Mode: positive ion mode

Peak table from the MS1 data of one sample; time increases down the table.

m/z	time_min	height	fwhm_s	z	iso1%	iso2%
145.966	16.00	1.8e1	3	-	-	-
673.668	16.00	1.7e1	5	-	-	-
614.570	16.01	3.8e1	4	-	-	-
579.581	16.01	3.5e1	27	-	-	-
616.605	16.01	3.5e1	7	-	-	-
526.543	16.01	3.5e1	7	1	46	-
563.549	16.01	3.4e1	10	-	-	-
660.653	16.01	3.3e1	6	-	-	-
586.549	16.01	3.2e1	4	-	-	-
498.507	16.01	2.8e1	7	-	-	-
556.589	16.01	2.3e1	7	-	-	-
110.021	16.01	2.3e1	11	-	-	-
505.445	16.01	1.0e1	5	-	-	-
257.142	16.01	9.1e0	6	-	-	-
525.523	16.02	2.8e1	8	-	-	-
245.892	16.02	1.8e1	3	-	-	-
384.354	16.02	1.2e1	5	-	-	-
124.093	16.02	9.1e0	5	-	-	-
648.652	16.02	4.1e1	5	-	-	-
605.586	16.02	3.6e1	4	-	-	-
690.696	16.02	3.5e1	4	-	-	-
484.485	16.02	1.9e1	5	-	-	-
273.175	16.02	1.8e1	4	-	-	-
293.294	16.02	1.4e1	5	-	-	-
526.429	16.02	1.1e1	12	-	-	-
545.465	16.02	1.0e1	4	-	-	-
181.994	16.02	6.1e0	3	-	-	-
607.595	16.03	4.2e1	3	-	-	-
676.674	16.03	2.9e1	5	-	-	-
567.581	16.03	2.8e1	6	-	-	-
492.461	16.03	1.5e1	7	-	-	-
599.655	16.03	1.0e1	8	-	-	-
171.158	16.03	8.0e0	3	-	-	-
664.680	16.04	3.2e1	4	-	-	-
623.639	16.04	3.0e1	8	-	-	-
534.521	16.04	2.9e1	3	-	-	-
182.195	16.04	2.1e1	5	-	-	-
494.478	16.04	2.1e1	4	-	-	-
584.625	16.04	1.9e1	5	-	-	-
927.268	16.04	1.8e1	7	-	-	-
669.588	16.04	1.0e1	4	-	-	-
183.967	16.04	9.1e0	3	-	-	-
282.233	16.04	6.1e0	4	-	-	-
742.739	16.05	1.0e1	6	-	-	-
702.514	16.05	6.1e0	5	-	-	-
672.658	16.06	3.1e1	7	-	-	-
617.601	16.06	2.3e1	4	-	-	-
105.963	16.06	1.3e1	9	-	-	-
497.489	16.06	1.1e1	4	-	-	-
574.543	16.07	3.9e1	7	-	-	-
644.615	16.07	3.8e1	6	-	-	-
616.583	16.07	3.7e1	11	-	-	-
632.614	16.07	3.6e1	4	-	-	-
628.586	16.07	2.9e1	5	-	-	-
643.623	16.07	2.4e1	5	-	-	-
518.475	16.07	1.7e1	9	-	-	-
698.674	16.07	1.6e1	4	-	-	-
647.638	16.08	2.8e1	6	-	-	-
628.596	16.08	2.5e1	8	-	-	-
542.579	16.08	2.5e1	8	-	-	-
690.688	16.08	2.4e1	4	-	-	-
480.453	16.08	1.8e1	3	-	-	-
638.668	16.08	4.1e1	6	-	-	-
624.654	16.08	3.8e1	8	-	-	-
512.526	16.08	3.2e1	3	-	-	-
549.527	16.08	2.4e1	4	-	-	-
631.600	16.08	2.2e1	5	-	-	-
573.517	16.08	1.5e1	4	-	-	-
674.675	16.09	2.6e1	4	-	-	-
145.969	16.09	2.1e1	7	-	-	-
561.520	16.09	2.0e1	4	-	-	-
482.484	16.09	1.7e1	6	-	-	-
146.988	16.10	4.1e1	18	-	-	-
646.631	16.10	4.0e1	6	-	-	-
186.989	16.10	1.9e1	7	-	-	-
165.993	16.10	9.1e0	5	-	-	-
575.417	16.10	7.1e0	2	-	-	-
510.502	16.11	3.7e1	7	-	-	-
630.611	16.11	3.5e1	12	-	-	-
591.572	16.11	3.3e1	9	-	-	-
625.630	16.11	1.8e1	3	-	-	-
656.621	16.12	3.2e1	11	-	-	-
539.553	16.12	2.7e1	10	-	-	-
100.014	16.12	1.8e1	6	-	-	-
742.727	16.12	1.4e1	4	-	-	-
236.171	16.12	8.1e0	4	-	-	-
582.612	16.13	4.1e1	3	-	-	-
633.626	16.13	3.5e1	6	-	-	-
391.303	16.13	1.4e1	4	-	-	-
567.571	16.13	3.5e1	7	-	-	-
182.968	16.13	3.3e1	5	-	-	-
662.680	16.13	2.9e1	5	-	-	-
140.999	16.13	2.6e1	5	-	-	-
520.497	16.13	1.9e1	4	-	-	-
470.480	16.13	1.7e1	4	-	-	-
490.447	16.13	1.1e1	6	-	-	-
536.531	16.14	3.9e1	4	-	-	-
510.509	16.14	3.0e1	12	-	-	-
674.655	16.14	3.0e1	4	-	-	-
523.518	16.14	2.0e1	5	-	-	-
535.515	16.14	1.9e1	8	-	-	-
514.547	16.14	1.7e1	4	-	-	-
504.451	16.14	1.4e1	5	-	-	-
393.302	16.14	1.0e1	5	-	-	-
602.566	16.15	4.1e1	5	-	-	-
576.569	16.15	3.8e1	3	-	-	-
646.647	16.15	3.6e1	5	-	-	-
600.560	16.15	2.9e1	6	-	-	-
642.624	16.15	2.7e1	4	-	-	-
700.674	16.15	2.3e1	4	-	-	-
549.522	16.15	2.2e1	5	-	-	-
543.570	16.15	1.5e1	5	-	-	-
138.985	16.15	1.4e1	3	-	-	-
124.090	16.15	7.1e0	4	-	-	-
172.991	16.15	5.1e0	4	-	-	-
562.543	16.16	4.4e1	10	-	-	-
624.642	16.16	4.1e1	5	-	-	-
596.626	16.16	4.1e1	4	-	-	-
603.561	16.16	2.6e1	6	-	-	-
182.199	16.16	2.3e1	16	-	-	-
310.322	16.16	2.3e1	5	-	-	-
679.661	16.16	2.0e1	3	-	-	-
694.717	16.16	1.5e1	5	-	-	-
533.510	16.16	1.2e1	3	-	-	-
553.565	16.17	3.1e1	9	-	-	-
142.996	16.17	1.1e1	3	-	-	-
723.617	16.17	6.1e0	4	-	-	-
581.587	16.18	3.3e1	6	-	-	-
617.589	16.18	2.7e1	6	-	-	-
284.920	16.18	2.2e1	8	-	-	-
245.890	16.18	2.2e1	11	-	-	-
157.091	16.18	1.4e1	5	-	-	-
413.293	16.18	1.4e1	5	-	-	-
101.512	16.18	1.4e1	11	-	-	-
183.966	16.18	1.1e1	3	-	-	-
113.969	16.18	6.1e0	6	-	-	-
579.569	16.19	4.2e1	6	-	-	-
496.493	16.19	2.4e1	4	-	-	-
556.578	16.19	2.0e1	9	-	-	-
718.730	16.19	1.7e1	8	-	-	-
241.899	16.19	1.1e1	3	-	-	-
115.967	16.19	9.4e0	4	-	-	-
229.153	16.19	8.2e0	6	-	-	-
588.557	16.19	4.2e1	10	-	-	-
593.592	16.19	4.1e1	5	-	-	-
111.527	16.19	2.5e1	3	-	-	-
112.523	16.19	2.1e1	3	-	-	-
572.521	16.19	2.0e1	9	-	-	-
105.958	16.19	1.4e1	7	-	-	-
544.502	16.19	1.2e1	4	-	-	-
504.469	16.19	1.2e1	6	-	-	-
185.121	16.19	1.1e1	5	-	-	-
489.435	16.19	6.1e0	5	-	-	-
143.962	16.20	4.1e1	5	-	-	-
616.596	16.20	3.8e1	4	-	-	-
184.994	16.20	3.7e1	3	-	-	-
520.506	16.20	2.6e1	6	-	-	-
484.497	16.20	1.8e1	4	-	-	-
145.960	16.20	1.8e1	4	-	-	-
611.650	16.20	1.8e1	7	-	-	-
113.019	16.20	1.8e1	5	-	-	-
511.510	16.20	1.5e1	6	-	-	-
236.175	16.20	9.1e0	6	-	-	-
595.604	16.21	3.2e1	14	-	-	-
688.679	16.21	2.9e1	11	-	-	-
589.556	16.21	2.7e1	5	-	-	-
570.485	16.21	2.5e1	6	-	-	-
645.621	16.21	2.4e1	7	-	-	-
508.489	16.21	2.4e1	8	-	-	-
525.535	16.21	2.2e1	4	-	-	-
530.482	16.22	1.4e1	4	-	-	-
576.556	16.23	4.2e1	3	-	-	-
624.656	16.23	3.7e1	5	-	-	-
524.517	16.23	3.5e1	5	-	-	-
548.524	16.23	3.2e1	4	-	-	-
715.199	16.23	2.1e1	9	-	-	-
734.748	16.23	1.3e1	5	-	-	-
149.034	16.23	1.3e1	3	-	-	-
701.675	16.23	1.1e1	4	-	-	-
146.987	16.24	4.3e1	11	-	-	-
641.586	16.24	1.0e1	3	-	-	-
813.204	16.24	9.1e0	2	-	-	-
101.507	16.24	5.1e0	3	-	-	-
623.635	16.24	3.4e1	3	-	-	-
672.657	16.24	2.8e1	6	-	-	-
583.601	16.24	1.8e1	6	-	-	-
186.991	16.24	1.8e1	10	-	-	-
493.458	16.24	1.6e1	4	-	-	-
655.622	16.24	1.4e1	4	-	-	-
676.682	16.25	3.2e1	16	-	-	-
546.510	16.25	2.3e1	5	-	-	-
141.003	16.25	2.3e1	9	-	-	-
703.707	16.25	2.1e1	5	-	-	-
102.093	16.25	2.0e1	5	-	-	-
561.521	16.25	1.9e1	10	-	-	-
732.619	16.25	6.7e0	5	-	-	-
618.597	16.26	4.4e1	6	-	-	-
593.600	16.26	3.9e1	9	-	-	-
602.569	16.26	3.4e1	11	-	-	-
539.542	16.26	2.8e1	5	-	-	-
